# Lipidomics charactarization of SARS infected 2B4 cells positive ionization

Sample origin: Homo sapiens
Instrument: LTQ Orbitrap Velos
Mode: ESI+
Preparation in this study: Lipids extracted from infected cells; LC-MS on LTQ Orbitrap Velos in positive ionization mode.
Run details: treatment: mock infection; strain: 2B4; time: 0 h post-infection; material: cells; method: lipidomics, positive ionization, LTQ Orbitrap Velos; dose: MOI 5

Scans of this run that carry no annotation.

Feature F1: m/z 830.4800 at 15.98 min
x=175.094 y=5, x=190.994 y=5, x=194.975 y=7, x=196.966 y=9, x=219.028 y=4, x=235.030 y=10, x=239.087 y=8, x=240.963 y=7, x=247.128 y=19, x=248.129 y=6, x=255.097 y=7, x=273.157 y=7, x=279.091 y=9, x=282.997 y=30, x=284.039 y=14, x=285.015 y=48, x=289.173 y=7, x=291.166 y=74, x=292.162 y=24, x=299.117 y=10, x=317.165 y=11, x=327.057 y=11, x=328.072 y=6, x=329.062 y=15, x=335.199 y=37, x=336.214 y=13, x=343.154 y=5, x=371.098 y=5, x=373.077 y=6, x=417.173 y=6, x=423.240 y=4, x=461.153 y=5, x=686.322 y=11, x=687.300 y=21, x=812.421 y=94, x=813.456 y=100.

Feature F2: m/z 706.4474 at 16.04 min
x=184.014 y=10, x=617.400 y=37, x=633.337 y=4, x=671.442 y=48, x=688.391 y=8, x=689.427 y=100.

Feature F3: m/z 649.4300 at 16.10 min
x=165.054 y=5, x=191.042 y=7, x=209.056 y=4, x=235.079 y=29, x=247.161 y=6, x=255.119 y=4, x=279.087 y=12, x=291.198 y=37, x=292.185 y=10, x=317.221 y=5, x=323.111 y=8, x=335.222 y=22, x=336.232 y=6, x=505.255 y=26, x=506.262 y=8, x=631.434 y=100, x=632.408 y=52.

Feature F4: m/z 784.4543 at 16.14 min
x=121.064 y=9, x=133.085 y=6, x=147.079 y=7, x=151.014 y=100, x=165.090 y=9, x=184.072 y=7, x=195.040 y=7, x=247.204 y=22, x=291.230 y=28.

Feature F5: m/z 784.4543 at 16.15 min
x=175.043 y=5, x=184.044 y=4, x=195.007 y=11, x=209.139 y=4, x=235.097 y=8, x=239.022 y=12, x=247.179 y=18, x=255.127 y=8, x=273.196 y=5, x=279.120 y=8, x=283.076 y=63, x=289.249 y=6, x=291.216 y=72, x=299.161 y=6, x=317.231 y=9, x=327.085 y=23, x=335.235 y=40, x=371.107 y=9, x=379.225 y=5, x=415.163 y=8, x=459.193 y=6, x=641.313 y=30, x=766.696 y=5, x=767.481 y=100.

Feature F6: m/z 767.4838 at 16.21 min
x=239.085 y=13, x=252.126 y=15, x=283.157 y=13, x=292.157 y=12, x=296.163 y=48, x=310.174 y=17, x=340.199 y=33, x=354.219 y=14, x=383.210 y=10, x=384.244 y=24, x=396.282 y=12, x=427.307 y=21, x=428.268 y=15, x=440.317 y=54, x=441.315 y=13, x=442.295 y=10, x=456.309 y=11, x=471.291 y=38, x=472.298 y=21, x=484.345 y=43, x=515.384 y=21, x=528.382 y=56, x=544.404 y=11, x=559.379 y=20, x=572.405 y=22, x=588.414 y=16, x=616.439 y=100, x=619.389 y=17, x=632.449 y=18, x=633.390 y=25, x=647.399 y=14, x=660.457 y=22, x=676.455 y=56, x=691.444 y=11, x=704.463 y=21, x=750.485 y=26.

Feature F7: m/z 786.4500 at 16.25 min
x=184.024 y=20, x=191.098 y=4, x=196.971 y=7, x=235.099 y=8, x=241.056 y=10, x=247.222 y=14, x=255.053 y=6, x=273.150 y=5, x=279.161 y=7, x=283.087 y=10, x=284.035 y=6, x=285.032 y=51, x=289.215 y=5, x=291.191 y=58, x=292.217 y=9, x=293.181 y=5, x=299.149 y=7, x=317.199 y=7, x=327.091 y=4, x=329.129 y=19, x=335.218 y=35, x=336.274 y=6, x=373.229 y=5, x=417.104 y=5, x=461.271 y=4, x=643.358 y=26, x=768.498 y=12, x=769.442 y=100, x=770.467 y=4.

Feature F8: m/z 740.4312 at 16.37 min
x=150.932 y=11, x=165.058 y=4, x=194.965 y=11, x=209.037 y=5, x=235.055 y=8, x=238.971 y=11, x=247.144 y=15, x=255.105 y=6, x=273.187 y=4, x=279.095 y=6, x=283.032 y=55, x=289.200 y=4, x=291.180 y=68, x=299.138 y=6, x=317.189 y=8, x=327.036 y=21, x=335.207 y=39, x=371.076 y=8, x=415.131 y=8, x=597.263 y=37, x=599.489 y=5, x=722.555 y=6, x=723.408 y=100.

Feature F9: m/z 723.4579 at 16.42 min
x=239.107 y=21, x=252.126 y=18, x=253.118 y=11, x=266.125 y=10, x=283.146 y=16, x=292.125 y=13, x=296.163 y=57, x=310.199 y=22, x=312.140 y=10, x=340.195 y=44, x=354.228 y=10, x=383.270 y=11, x=384.246 y=21, x=396.279 y=16, x=427.304 y=28, x=428.285 y=24, x=440.322 y=45, x=441.304 y=17, x=471.316 y=40, x=484.349 y=57, x=500.386 y=10, x=515.351 y=34, x=528.389 y=24, x=544.406 y=15, x=559.338 y=22, x=572.421 y=100, x=575.333 y=22, x=588.427 y=16, x=589.355 y=20, x=603.384 y=10, x=616.456 y=22, x=632.446 y=53, x=647.476 y=11, x=660.403 y=22, x=663.464 y=11, x=706.483 y=60.

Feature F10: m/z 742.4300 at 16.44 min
x=152.962 y=16, x=191.046 y=4, x=196.983 y=9, x=209.044 y=6, x=211.077 y=4, x=235.072 y=8, x=240.997 y=9, x=247.163 y=16, x=255.096 y=7, x=273.185 y=5, x=279.107 y=6, x=283.020 y=12, x=284.028 y=8, x=285.042 y=52, x=289.217 y=4, x=291.192 y=64, x=292.179 y=12, x=293.185 y=5, x=299.150 y=6, x=317.195 y=7, x=327.059 y=4, x=329.061 y=18, x=335.213 y=38, x=336.214 y=6, x=373.109 y=7, x=417.148 y=6, x=598.320 y=7, x=599.292 y=34, x=724.440 y=23, x=725.420 y=100, x=742.429 y=8.

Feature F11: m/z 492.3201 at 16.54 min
x=421.301 y=11, x=422.300 y=9, x=432.273 y=6, x=436.226 y=20, x=474.402 y=13, x=475.276 y=100, x=475.920 y=5, x=483.921 y=38.

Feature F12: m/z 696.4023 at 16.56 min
x=150.944 y=30, x=165.039 y=7, x=194.984 y=11, x=209.055 y=8, x=211.043 y=4, x=235.078 y=7, x=239.007 y=12, x=247.161 y=13, x=253.068 y=6, x=255.112 y=6, x=279.112 y=6, x=283.039 y=54, x=291.191 y=64, x=297.095 y=6, x=317.232 y=6, x=327.078 y=20, x=335.198 y=34, x=371.080 y=11, x=379.277 y=5, x=423.323 y=4, x=553.213 y=66, x=678.427 y=8, x=679.423 y=100.

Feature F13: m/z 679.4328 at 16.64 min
x=208.092 y=7, x=239.104 y=18, x=252.158 y=14, x=253.144 y=7, x=266.127 y=6, x=283.151 y=13, x=292.148 y=9, x=296.163 y=46, x=310.165 y=9, x=312.170 y=5, x=334.310 y=6, x=339.211 y=6, x=340.206 y=24, x=354.201 y=8, x=383.260 y=11, x=384.231 y=16, x=396.253 y=15, x=427.308 y=25, x=440.290 y=46, x=441.387 y=10, x=471.344 y=30, x=484.323 y=12, x=485.332 y=10, x=500.312 y=9, x=515.338 y=30, x=528.397 y=74, x=531.303 y=40, x=544.488 y=10, x=572.434 y=12, x=573.388 y=6, x=588.420 y=29, x=603.374 y=14, x=616.480 y=18, x=619.440 y=12, x=661.347 y=9, x=662.450 y=100.

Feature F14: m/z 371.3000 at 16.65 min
x=227.064 y=34, x=228.076 y=45, x=315.116 y=6, x=353.319 y=16, x=354.211 y=100, x=355.033 y=6.

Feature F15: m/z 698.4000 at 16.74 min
x=150.919 y=5, x=152.893 y=28, x=164.985 y=6, x=196.947 y=8, x=209.003 y=7, x=235.032 y=7, x=240.947 y=9, x=247.103 y=13, x=253.026 y=4, x=255.058 y=7, x=279.046 y=5, x=282.981 y=7, x=284.011 y=5, x=284.999 y=47, x=291.152 y=59, x=292.163 y=7, x=293.164 y=5, x=297.065 y=4, x=317.177 y=7, x=329.034 y=18, x=335.180 y=33, x=373.068 y=9, x=379.140 y=4, x=423.197 y=5, x=554.252 y=6, x=555.201 y=55, x=680.481 y=5, x=681.353 y=100.

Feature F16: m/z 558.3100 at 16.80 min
x=93.069 y=5, x=119.085 y=4, x=131.085 y=5, x=133.085 y=8, x=415.282 y=17, x=416.284 y=16, x=417.288 y=100.

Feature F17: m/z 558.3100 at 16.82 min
x=415.253 y=18, x=416.266 y=17, x=417.284 y=100, x=540.335 y=5, x=541.390 y=21.

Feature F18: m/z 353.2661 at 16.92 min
x=133.053 y=7, x=203.063 y=6, x=227.080 y=100, x=279.148 y=5, x=283.109 y=5, x=291.213 y=26, x=295.222 y=4, x=297.117 y=52, x=307.163 y=6, x=309.221 y=9, x=311.208 y=4, x=315.193 y=20, x=317.305 y=7, x=325.161 y=7, x=335.200 y=51, x=336.216 y=8.

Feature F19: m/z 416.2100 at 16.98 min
x=119.040 y=100, x=120.027 y=61, x=126.971 y=9, x=133.003 y=5, x=234.095 y=5, x=277.063 y=5, x=278.070 y=7, x=295.060 y=18, x=296.071 y=26, x=397.222 y=5, x=398.217 y=13, x=399.255 y=14.

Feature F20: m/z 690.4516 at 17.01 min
x=183.972 y=31, x=294.136 y=5, x=305.345 y=10, x=332.299 y=5, x=349.251 y=5, x=357.276 y=5, x=437.234 y=5, x=447.391 y=11, x=505.436 y=8, x=520.400 y=6, x=543.598 y=6, x=549.493 y=13, x=556.324 y=5, x=561.333 y=8, x=578.373 y=5, x=579.543 y=7, x=586.329 y=5, x=587.409 y=47, x=588.422 y=11, x=592.501 y=7, x=598.244 y=5, x=599.413 y=19, x=616.416 y=8, x=617.454 y=52, x=629.291 y=5, x=630.471 y=7, x=631.401 y=5, x=634.352 y=10, x=644.413 y=7, x=654.355 y=29, x=655.358 y=43, x=660.510 y=10, x=670.962 y=6, x=672.333 y=86, x=673.386 y=100, x=674.485 y=5.

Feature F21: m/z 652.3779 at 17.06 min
x=150.963 y=42, x=165.036 y=9, x=191.066 y=4, x=194.981 y=9, x=209.061 y=15, x=235.059 y=5, x=239.017 y=10, x=247.170 y=11, x=253.069 y=6, x=259.118 y=8, x=279.096 y=5, x=283.039 y=52, x=291.189 y=54, x=297.074 y=6, x=317.210 y=7, x=327.053 y=23, x=335.217 y=37, x=371.104 y=5, x=423.289 y=4, x=509.207 y=100, x=635.325 y=93, x=636.333 y=4.

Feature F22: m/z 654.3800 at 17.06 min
x=150.952 y=20, x=152.940 y=34, x=165.020 y=12, x=196.991 y=8, x=209.044 y=18, x=233.093 y=22, x=234.097 y=6, x=235.071 y=7, x=240.989 y=9, x=247.152 y=12, x=253.077 y=7, x=259.114 y=26, x=260.133 y=7, x=279.113 y=6, x=283.051 y=17, x=284.041 y=11, x=285.025 y=42, x=291.185 y=57, x=292.188 y=19, x=293.210 y=6, x=317.196 y=7, x=327.135 y=7, x=328.129 y=7, x=329.074 y=19, x=335.206 y=41, x=336.213 y=14, x=373.072 y=6, x=379.203 y=11, x=509.232 y=14, x=510.228 y=37, x=511.200 y=100, x=518.314 y=26, x=597.344 y=37, x=598.344 y=31, x=636.323 y=46, x=637.358 y=99.

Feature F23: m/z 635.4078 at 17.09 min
x=208.113 y=8, x=239.104 y=22, x=252.143 y=21, x=253.121 y=9, x=264.152 y=7, x=266.146 y=6, x=283.156 y=11, x=292.170 y=10, x=296.188 y=52, x=310.207 y=20, x=312.175 y=13, x=339.248 y=8, x=340.212 y=45, x=378.195 y=10, x=383.272 y=18, x=396.304 y=28, x=424.301 y=11, x=427.311 y=31, x=440.347 y=18, x=441.334 y=36, x=471.330 y=73, x=484.359 y=100, x=487.300 y=17, x=500.367 y=9, x=501.308 y=17, x=515.313 y=9, x=528.394 y=18, x=529.374 y=14, x=535.380 y=6, x=543.359 y=7, x=544.388 y=32, x=559.415 y=33, x=565.378 y=10, x=572.383 y=28, x=617.432 y=56, x=618.410 y=71.

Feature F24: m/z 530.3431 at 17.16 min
x=387.250 y=4, x=388.274 y=6, x=389.249 y=100, x=441.288 y=9, x=457.181 y=13, x=485.314 y=8, x=512.444 y=12, x=513.288 y=97.

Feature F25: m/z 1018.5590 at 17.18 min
x=265.127 y=8, x=493.246 y=47, x=549.343 y=42, x=777.421 y=100, x=793.510 y=5, x=833.491 y=68, x=1000.250 y=4, x=1001.520 y=35.

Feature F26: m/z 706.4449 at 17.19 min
x=183.981 y=9, x=305.174 y=5, x=615.350 y=6, x=633.427 y=8, x=637.413 y=11, x=655.449 y=9, x=671.387 y=20, x=688.454 y=9, x=689.478 y=100.

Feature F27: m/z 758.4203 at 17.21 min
x=184.028 y=20, x=289.166 y=4, x=493.244 y=92, x=529.468 y=4, x=573.319 y=13, x=740.326 y=9, x=741.401 y=100.

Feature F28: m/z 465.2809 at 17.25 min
x=237.106 y=6, x=255.113 y=4, x=283.134 y=4, x=353.183 y=14, x=363.176 y=7, x=383.173 y=5, x=391.213 y=9, x=395.176 y=5, x=409.186 y=9, x=419.304 y=6, x=429.277 y=5, x=437.260 y=100, x=447.260 y=29, x=448.274 y=5.

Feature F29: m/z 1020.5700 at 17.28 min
x=265.184 y=11, x=266.153 y=5, x=493.243 y=16, x=494.250 y=30, x=495.260 y=21, x=549.430 y=18, x=550.320 y=45, x=551.370 y=20, x=777.463 y=10, x=778.478 y=54, x=779.434 y=100, x=795.620 y=4, x=833.602 y=6, x=834.553 y=36, x=835.569 y=99, x=985.604 y=6, x=1003.427 y=59.

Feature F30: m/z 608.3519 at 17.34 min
x=150.927 y=20, x=165.011 y=9, x=194.991 y=5, x=209.044 y=8, x=239.005 y=5, x=253.062 y=6, x=283.027 y=28, x=291.185 y=27, x=327.064 y=6, x=335.230 y=13, x=465.166 y=100, x=552.331 y=7, x=591.325 y=45.
